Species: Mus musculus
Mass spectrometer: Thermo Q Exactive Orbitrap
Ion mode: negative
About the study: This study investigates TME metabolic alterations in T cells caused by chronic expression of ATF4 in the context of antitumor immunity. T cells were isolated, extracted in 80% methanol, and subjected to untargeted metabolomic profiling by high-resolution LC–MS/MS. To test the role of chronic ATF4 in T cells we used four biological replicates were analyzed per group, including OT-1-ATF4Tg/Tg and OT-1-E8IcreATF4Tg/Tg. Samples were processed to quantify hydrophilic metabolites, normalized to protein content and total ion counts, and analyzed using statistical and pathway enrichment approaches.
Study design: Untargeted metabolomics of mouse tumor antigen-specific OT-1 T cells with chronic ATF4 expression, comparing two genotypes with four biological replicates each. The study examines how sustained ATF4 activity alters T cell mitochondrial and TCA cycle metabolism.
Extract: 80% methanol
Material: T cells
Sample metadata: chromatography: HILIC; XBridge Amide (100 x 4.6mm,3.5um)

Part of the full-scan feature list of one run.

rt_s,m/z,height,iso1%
103,147.0451,1.2e5,-
103,129.0193,1.0e5,-
103,115.9399,7.7e4,-
103,228.0642,7.5e4,-
103,225.1243,6.1e4,-
103,201.1244,5.4e4,-
103,187.1340,4.7e4,-
103,198.1136,4.5e4,-
103,146.0458,4.0e4,-
103,267.0903,3.4e4,-
103,129.0742,3.2e4,-
105,131.0349,2.5e5,-
105,89.1127,2.1e5,-
105,89.0478,1.8e5,-
105,126.0561,1.7e5,-
105,213.1244,1.6e5,-
105,191.0561,1.4e5,-
105,185.0930,1.3e5,-
105,243.0985,1.1e5,-
105,141.0669,9.8e4,-
105,129.9334,9.3e4,-
105,210.9315,9.2e4,-
105,116.0656,7.9e4,-
105,179.0825,7.2e4,-
105,212.0905,5.7e4,-
105,173.0932,5.2e4,-
105,135.9710,4.9e4,-
105,152.0646,4.8e4,-
105,156.1030,4.7e4,-
105,73.9707,4.5e4,-
105,200.1292,3.2e4,-
105,129.2095,3.2e4,-
105,149.0607,3.0e4,-
107,114.0197,3.0e5,-
107,95.0251,2.4e5,-
107,89.9959,1.9e5,-
107,112.0404,1.7e5,-
107,155.0825,1.7e5,-
107,130.0693,1.4e5,-
107,96.0091,1.4e5,-
107,130.1030,1.4e5,-
107,110.0247,1.2e5,-
107,151.0512,1.2e5,-
107,89.0141,1.0e5,-
107,89.0341,1.0e5,-
107,160.0403,8.9e4,-
107,87.0453,8.4e4,-
107,143.9703,8.2e4,-
107,127.9966,7.9e4,-
107,157.0982,6.9e4,-
107,159.0298,6.7e4,-
107,227.1036,6.0e4,-
107,166.0509,5.9e4,-
107,295.8074,5.9e4,-
107,187.0513,5.8e4,-
107,146.0822,5.6e4,-
107,139.0877,5.0e4,-
107,116.0571,5.0e4,-
107,136.0073,4.7e4,-
107,195.0773,4.6e4,-
107,225.0879,4.5e4,-
107,133.0948,4.5e4,-
107,115.0037,3.6e4,-
107,172.0403,3.5e4,-
107,206.0932,2.9e4,-
107,129.0954,2.7e4,-
107,131.1116,2.6e4,-
109,146.0247,3.4e5,-
109,61.9882,3.2e5,-
109,126.9051,3.2e5,-
109,130.0509,2.8e5,-
109,199.1088,2.8e5,13
109,98.0246,2.6e5,-
109,100.0039,1.3e5,-
109,155.0461,1.2e5,-
109,126.0197,1.2e5,-
109,169.0619,1.2e5,-
109,73.0170,1.2e5,-
109,99.0087,1.1e5,-
109,112.0040,1.0e5,-
109,220.8870,9.8e4,-
109,153.0306,8.9e4,-
109,123.0200,7.6e4,-
109,198.1499,7.4e4,-
109,152.0023,7.3e4,-
109,143.0542,7.2e4,-
109,154.0509,7.0e4,-
109,181.0618,6.8e4,-
109,164.0354,6.5e4,-
109,127.0150,6.1e4,-
109,130.0659,5.5e4,-
109,145.0408,4.7e4,-
109,135.8947,4.4e4,-
109,211.0723,4.1e4,-
109,147.0201,3.8e4,-
109,222.8842,3.3e4,-
109,244.9314,2.8e4,-
110,128.0718,4.2e5,-
110,72.0091,1.9e5,-
110,174.0560,1.7e5,-
